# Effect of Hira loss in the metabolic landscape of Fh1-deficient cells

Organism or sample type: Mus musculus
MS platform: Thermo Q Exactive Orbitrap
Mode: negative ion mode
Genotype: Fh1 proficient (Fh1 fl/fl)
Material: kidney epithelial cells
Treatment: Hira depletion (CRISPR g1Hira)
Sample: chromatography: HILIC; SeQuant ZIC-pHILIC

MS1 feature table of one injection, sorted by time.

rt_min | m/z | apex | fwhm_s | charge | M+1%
0.19 | 138.020 | 8.2e5 | 6 | - | -
0.21 | 85.029 | 3.4e5 | 49 | - | -
0.23 | 80.965 | 2.7e5 | 27 | - | -
0.27 | 138.020 | 8.0e5 | 8 | - | -
0.45 | 93.035 | 1.1e6 | 15 | - | -
0.61 | 80.965 | 2.7e5 | 20 | - | -
0.65 | 343.064 | 3.0e5 | 60 | - | -
0.66 | 93.035 | 1.1e6 | 12 | - | -
0.68 | 103.999 | 6.6e5 | 15 | - | -
0.68 | 173.958 | 1.9e5 | 59 | 1 | 19
0.70 | 154.948 | 2.7e5 | 57 | - | -
0.70 | 174.955 | 1.2e5 | 59 | - | -
0.78 | 146.046 | 9.9e4 | 65 | - | -
0.86 | 232.925 | 1.9e5 | 57 | - | -
0.88 | 103.999 | 6.9e5 | 14 | - | -
0.88 | 529.131 | 8.7e4 | 13 | - | -
0.96 | 93.035 | 1.1e6 | 51 | - | -
0.96 | 118.051 | 2.5e5 | 64 | - | -
1.00 | 167.852 | 9.0e4 | 49 | - | -
1.02 | 409.109 | 2.7e5 | 14 | 1 | 28
1.04 | 317.082 | 8.7e4 | 11 | - | -
1.06 | 289.088 | 2.2e5 | 11 | 1 | 20
1.06 | 472.105 | 1.6e5 | 14 | 1 | 28
1.06 | 107.934 | 9.1e4 | 54 | - | -
1.12 | 333.078 | 4.3e5 | 7 | 1 | 20
1.17 | 254.883 | 1.2e5 | 54 | - | -
1.19 | 252.885 | 1.3e5 | 57 | - | -
1.23 | 771.520 | 4.8e5 | 8 | 1 | 66
1.23 | 793.504 | 1.8e5 | 6 | 1 | 46
1.23 | 819.519 | 1.6e5 | 7 | 1 | 64
1.23 | 791.489 | 1.1e5 | 5 | - | -
1.23 | 821.534 | 9.9e4 | 6 | - | -
1.23 | 817.504 | 9.8e4 | 6 | - | -
1.25 | 885.552 | 8.4e5 | 8 | 1 | 50
1.25 | 745.504 | 7.0e5 | 8 | 1 | 68
1.25 | 747.520 | 6.8e5 | 9 | 1 | 62
1.25 | 883.536 | 5.5e5 | 7 | 1 | 45
1.25 | 773.535 | 5.2e5 | 9 | 1 | 50
1.25 | 857.521 | 3.9e5 | 7 | 1 | 44
1.25 | 465.306 | 3.9e5 | 8 | 1 | 37
1.25 | 769.504 | 3.8e5 | 8 | 1 | 33
1.25 | 743.489 | 3.1e5 | 8 | 1 | 49
1.25 | 859.535 | 2.9e5 | 7 | 1 | 39
1.25 | 797.536 | 2.8e5 | 8 | 1 | 44
1.25 | 834.529 | 2.5e5 | 7 | 1 | 66
1.25 | 795.519 | 2.2e5 | 7 | - | -
1.25 | 717.474 | 1.9e5 | 7 | 1 | 59
1.25 | 861.551 | 1.5e5 | 8 | 1 | 53
1.25 | 719.488 | 1.3e5 | 9 | - | -
1.25 | 767.489 | 1.2e5 | 7 | 1 | 42
1.25 | 855.502 | 1.2e5 | 6 | - | -
1.25 | 799.549 | 1.1e5 | 6 | - | -
1.25 | 274.125 | 1.0e5 | 9 | - | -
1.27 | 273.128 | 1.2e6 | 9 | 2 | 28
1.27 | 833.520 | 2.1e5 | 7 | - | -
1.27 | 760.518 | 2.1e5 | 9 | - | -
1.27 | 762.508 | 2.0e5 | 8 | 1 | 65
1.27 | 758.500 | 1.8e5 | 8 | - | -
1.27 | 732.484 | 1.8e5 | 8 | - | -
1.27 | 786.531 | 1.6e5 | 7 | 1 | 46
1.27 | 808.513 | 1.2e5 | 8 | - | -
1.27 | 810.531 | 1.1e5 | 9 | - | -
1.27 | 806.499 | 9.4e4 | 8 | - | -
1.27 | 807.505 | 9.0e4 | 5 | - | -
1.29 | 421.228 | 5.5e5 | 7 | 1 | 19
1.29 | 465.290 | 3.6e5 | 8 | - | -
1.29 | 489.279 | 2.5e5 | 8 | 1 | 37
1.29 | 272.122 | 1.8e5 | 13 | - | -
1.29 | 118.323 | 1.7e5 | 7 | - | -
1.29 | 736.493 | 1.5e5 | 12 | - | -
1.29 | 259.112 | 1.4e5 | 7 | - | -
1.29 | 718.420 | 1.3e5 | 5 | - | -
1.29 | 812.546 | 1.2e5 | 6 | - | -
1.29 | 441.204 | 1.1e5 | 8 | - | -
1.31 | 655.424 | 1.2e6 | 8 | 1 | 43
1.31 | 433.142 | 8.7e5 | 9 | 1 | 28
1.31 | 325.185 | 8.4e5 | 8 | 1 | 18
1.31 | 339.201 | 4.2e5 | 8 | 1 | 23
1.31 | 599.360 | 4.1e5 | 10 | 1 | 37
1.31 | 722.516 | 2.6e5 | 13 | 1 | 54
1.31 | 714.510 | 2.5e5 | 13 | 1 | 50
1.31 | 309.281 | 2.2e5 | 10 | - | -
1.31 | 738.508 | 2.0e5 | 14 | 1 | 42
1.31 | 892.573 | 1.8e5 | 15 | 1 | 65
1.31 | 409.312 | 1.7e5 | 9 | - | -
1.31 | 750.546 | 1.5e5 | 15 | - | -
1.31 | 720.498 | 1.5e5 | 13 | 1 | 50
1.31 | 534.490 | 1.4e5 | 12 | - | -
1.31 | 317.140 | 1.4e5 | 20 | - | -
1.31 | 417.147 | 1.4e5 | 10 | - | -
1.31 | 533.290 | 1.3e5 | 10 | - | -
1.31 | 390.269 | 1.2e5 | 5 | - | -
1.31 | 355.286 | 1.1e5 | 6 | - | -
1.31 | 740.524 | 1.1e5 | 7 | - | -
1.31 | 457.251 | 1.1e5 | 6 | - | -
1.31 | 686.478 | 9.6e4 | 8 | - | -
1.31 | 388.254 | 8.7e4 | 7 | - | -
1.33 | 265.149 | 1.2e6 | 9 | 1 | 16
1.33 | 311.169 | 1.1e6 | 8 | 1 | 19
1.33 | 509.290 | 9.4e5 | 9 | 1 | 24
1.33 | 327.234 | 4.7e5 | 9 | - | -
1.33 | 435.959 | 3.3e5 | 7 | - | -
1.33 | 507.274 | 1.6e5 | 9 | - | -
1.33 | 367.286 | 1.4e5 | 7 | - | -
1.33 | 483.274 | 1.2e5 | 9 | - | -
1.33 | 724.530 | 1.1e5 | 13 | - | -
1.33 | 328.233 | 1.1e5 | 8 | - | -
1.33 | 838.525 | 1.0e5 | 7 | - | -
1.35 | 279.234 | 6.7e5 | 9 | 1 | 21
1.35 | 866.557 | 5.1e5 | 16 | 1 | 58
1.35 | 840.541 | 5.0e5 | 14 | 1 | 52
1.35 | 213.056 | 4.9e5 | 9 | - | -
1.35 | 305.249 | 4.8e5 | 10 | 1 | 26
1.35 | 297.154 | 4.5e5 | 8 | - | -
1.35 | 297.244 | 3.6e5 | 8 | - | -
1.35 | 303.234 | 3.6e5 | 8 | - | -
1.35 | 299.260 | 3.1e5 | 10 | - | -
1.35 | 269.213 | 2.3e5 | 8 | - | -
1.35 | 269.249 | 2.2e5 | 10 | - | -
1.35 | 826.561 | 2.1e5 | 16 | 1 | 44
1.35 | 329.249 | 2.0e5 | 9 | - | -
1.35 | 267.234 | 2.0e5 | 8 | - | -
1.35 | 301.218 | 1.9e5 | 8 | - | -
1.35 | 307.265 | 1.9e5 | 10 | - | -
1.35 | 788.511 | 1.8e5 | 13 | - | -
1.35 | 74.737 | 1.3e5 | 5 | - | -
1.35 | 313.239 | 1.3e5 | 13 | - | -
1.35 | 176.844 | 1.3e5 | 17 | - | -
1.35 | 326.234 | 1.3e5 | 6 | - | -
1.35 | 354.157 | 1.1e5 | 8 | - | -
1.35 | 342.230 | 1.1e5 | 7 | - | -
1.37 | 227.202 | 1.1e6 | 9 | 1 | 18
1.37 | 209.086 | 1.1e6 | 7 | - | -
1.37 | 842.557 | 9.7e5 | 16 | 1 | 53
1.37 | 816.542 | 8.1e5 | 16 | 1 | 46
1.37 | 277.145 | 7.6e5 | 8 | 1 | 19
1.37 | 868.573 | 7.2e5 | 17 | 1 | 48
1.37 | 844.572 | 7.1e5 | 17 | 1 | 48
1.37 | 279.161 | 6.0e5 | 8 | - | -
1.37 | 271.229 | 5.2e5 | 9 | - | -
1.37 | 123.902 | 4.1e5 | 48 | - | -
1.37 | 870.587 | 3.5e5 | 19 | 1 | 59
1.37 | 379.156 | 3.0e5 | 8 | - | -
1.37 | 481.259 | 2.9e5 | 9 | - | -
1.37 | 241.218 | 2.7e5 | 9 | - | -
1.37 | 280.953 | 2.4e5 | 7 | - | -
1.37 | 852.576 | 2.3e5 | 13 | 1 | 45
1.37 | 814.526 | 2.2e5 | 13 | 1 | 45
1.37 | 802.561 | 2.1e5 | 17 | - | -
1.37 | 449.137 | 2.0e5 | 13 | - | -
1.37 | 806.556 | 2.0e5 | 17 | 1 | 45
1.37 | 379.217 | 1.9e5 | 7 | - | -
1.37 | 325.157 | 1.8e5 | 20 | - | -
1.37 | 219.172 | 1.6e5 | 13 | - | -
1.37 | 377.201 | 1.5e5 | 5 | - | -
1.37 | 225.223 | 1.4e5 | 5 | - | -
1.37 | 125.900 | 1.3e5 | 19 | - | -
1.37 | 79.956 | 1.3e5 | 14 | - | -
1.37 | 323.130 | 1.3e5 | 5 | - | -
1.37 | 864.541 | 1.1e5 | 13 | - | -
1.37 | 373.145 | 1.0e5 | 12 | - | -
1.37 | 671.468 | 1.0e5 | 16 | - | -
1.39 | 764.510 | 1.2e6 | 15 | 1 | 42
1.39 | 309.171 | 7.2e5 | 8 | 1 | 18
1.39 | 404.151 | 7.1e5 | 12 | 1 | 28
1.39 | 239.130 | 2.7e5 | 10 | - | -
1.39 | 238.073 | 2.6e5 | 8 | - | -
1.39 | 236.106 | 2.6e5 | 7 | - | -
1.39 | 323.151 | 2.5e5 | 7 | - | -
1.39 | 327.146 | 2.5e5 | 7 | - | -
1.39 | 804.541 | 1.8e5 | 17 | - | -
1.39 | 350.149 | 1.7e5 | 6 | - | -
1.39 | 258.154 | 1.7e5 | 5 | - | -
1.39 | 307.156 | 1.5e5 | 6 | - | -
1.39 | 315.255 | 1.5e5 | 6 | - | -
1.39 | 225.187 | 1.3e5 | 8 | - | -
1.39 | 645.451 | 1.3e5 | 14 | - | -
1.39 | 223.134 | 1.2e5 | 23 | - | -
1.39 | 417.360 | 1.1e5 | 8 | - | -
1.39 | 799.561 | 1.0e5 | 13 | - | -
1.39 | 267.161 | 9.2e4 | 7 | - | -
1.39 | 420.147 | 9.1e4 | 7 | - | -
1.41 | 244.138 | 5.0e5 | 7 | - | -
1.41 | 349.145 | 4.3e5 | 9 | - | -
1.41 | 271.119 | 4.1e5 | 8 | - | -
1.41 | 599.323 | 4.1e5 | 10 | 1 | 33
1.41 | 239.060 | 3.8e5 | 17 | - | -
1.41 | 195.070 | 3.4e5 | 7 | - | -
1.41 | 357.150 | 3.0e5 | 9 | - | -
1.41 | 221.155 | 3.0e5 | 10 | - | -
1.41 | 341.161 | 2.9e5 | 7 | - | -
1.41 | 295.135 | 2.5e5 | 6 | - | -
1.41 | 854.593 | 2.1e5 | 17 | 1 | 45
1.41 | 778.525 | 1.9e5 | 16 | 1 | 49
1.41 | 415.344 | 1.9e5 | 10 | - | -
1.41 | 402.136 | 1.9e5 | 12 | - | -
1.41 | 363.161 | 1.8e5 | 8 | - | -
1.41 | 248.081 | 1.7e5 | 10 | - | -
1.41 | 291.161 | 1.7e5 | 9 | - | -
1.41 | 295.156 | 1.7e5 | 8 | - | -
